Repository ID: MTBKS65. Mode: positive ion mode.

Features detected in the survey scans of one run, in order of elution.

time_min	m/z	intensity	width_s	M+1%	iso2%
28.32	224.185	1.9e4	41	-	-
28.32	812.416	1.3e4	45	-	-
28.32	1147.756	1.2e4	75	-	-
28.32	540.928	6.8e3	16	-	-
28.35	381.035	3.8e4	12	-	-
28.35	304.646	8.2e3	31	-	-
28.35	172.133	6.8e3	16	-	-
28.40	377.046	1.2e4	16	-	-
28.40	235.187	5.3e3	16	-	-
28.43	188.017	1.8e4	19	-	-
28.43	198.185	1.4e4	61	-	-
28.43	612.289	1.2e4	22	-	-
28.43	1102.623	1.0e4	93	-	-
28.47	224.185	1.7e4	9	-	-
28.47	726.326	6.5e3	18	-	-
28.50	188.019	1.6e4	19	-	-
28.50	189.015	1.4e4	41	-	-
28.50	117.590	1.0e4	31	-	-
28.50	726.345	8.8e3	12	-	-
28.56	249.206	2.1e4	57	-	-
28.56	540.604	1.7e4	30	67	-
28.59	142.097	8.3e3	9	-	-
28.59	376.021	5.9e3	25	-	-
28.67	382.029	1.9e4	41	-	-
28.70	241.074	1.7e4	14	-	-
28.70	224.185	1.6e4	16	-	-
28.70	308.000	1.5e4	34	-	-
28.70	1104.704	9.2e3	37	-	-
28.73	143.117	9.0e3	14	-	-
28.73	834.907	8.1e3	10	-	-
28.77	249.206	1.7e4	14	-	-
28.80	610.304	1.3e4	121	-	-
28.80	495.113	1.2e4	43	-	-
28.80	189.018	1.2e4	37	-	-
28.83	188.019	1.8e4	41	-	-
28.83	405.201	9.6e3	114	-	-
28.88	405.447	1.2e4	166	-	-
28.88	223.610	1.2e4	27	-	-
28.88	223.608	1.1e4	39	-	-
28.91	188.016	2.0e4	144	-	-
28.91	199.029	1.3e4	18	-	-
28.94	324.207	1.1e4	35	-	-
29.01	391.284	1.1e4	45	-	-
29.01	1118.794	6.1e3	12	-	-
29.04	117.590	1.0e4	26	-	-
29.07	811.400	2.8e4	36	-	-
29.12	382.029	1.9e4	11	-	-
29.12	223.610	1.2e4	30	-	-
29.12	188.021	1.0e4	59	-	-
29.12	811.877	9.7e3	11	-	-
29.12	1119.765	5.6e3	9	-	-
29.15	143.118	1.0e4	60	-	-
29.15	304.646	8.9e3	43	-	-
29.15	545.944	8.7e3	9	-	-
29.18	541.280	2.8e4	94	-	-
29.18	610.260	2.7e4	1024	-	-
29.18	267.236	1.1e4	35	-	-
29.21	199.029	1.2e4	25	-	-
29.24	810.953	1.1e4	104	-	-
29.28	610.273	2.6e4	198	-	-
29.28	308.000	1.8e4	39	-	-
29.28	1124.598	1.1e4	29	-	-
29.28	235.173	7.7e3	82	-	-
29.28	378.017	7.7e3	49	-	-
29.31	249.206	1.9e4	27	-	-
29.31	551.853	1.8e4	53	-	-
29.31	241.074	1.3e4	27	-	-
29.36	382.029	2.0e4	30	-	-
29.36	540.593	1.1e4	94	-	-
29.36	1123.717	6.6e3	14	-	-
29.39	812.419	1.3e4	35	-	-
29.39	559.363	1.1e4	67	-	-
29.39	1104.704	9.7e3	11	-	-
29.45	1101.735	1.4e4	14	-	-
29.45	811.904	1.1e4	21	-	-
29.45	540.958	8.2e3	28	-	-
29.48	224.185	2.1e4	34	-	-
29.48	223.609	1.2e4	26	-	-
29.48	1118.763	1.1e4	64	-	-
29.51	195.087	1.1e4	75	-	-
29.59	117.590	1.1e4	23	-	-
29.62	304.645	9.0e3	12	-	-
29.66	117.589	1.2e4	59	-	-
29.66	1133.737	1.1e4	32	-	-
29.69	188.020	1.7e4	11	-	-
29.69	223.612	1.2e4	17	-	-
29.72	189.015	1.4e4	75	-	-
29.72	189.017	1.1e4	91	-	-
29.72	811.439	1.0e4	46	-	-
29.75	382.029	2.3e4	10	-	-
29.75	223.609	1.3e4	35	-	-
29.78	541.280	2.6e4	30	-	-
29.78	380.036	1.8e4	43	-	-
29.78	1495.722	1.5e4	44	-	-
29.78	540.928	7.7e3	21	-	-
29.83	224.185	1.7e4	14	-	-
29.86	198.185	1.2e4	85	-	-
29.86	612.289	9.5e3	44	-	-
29.86	195.087	8.5e3	31	-	-
29.89	381.035	3.4e4	14	-	-
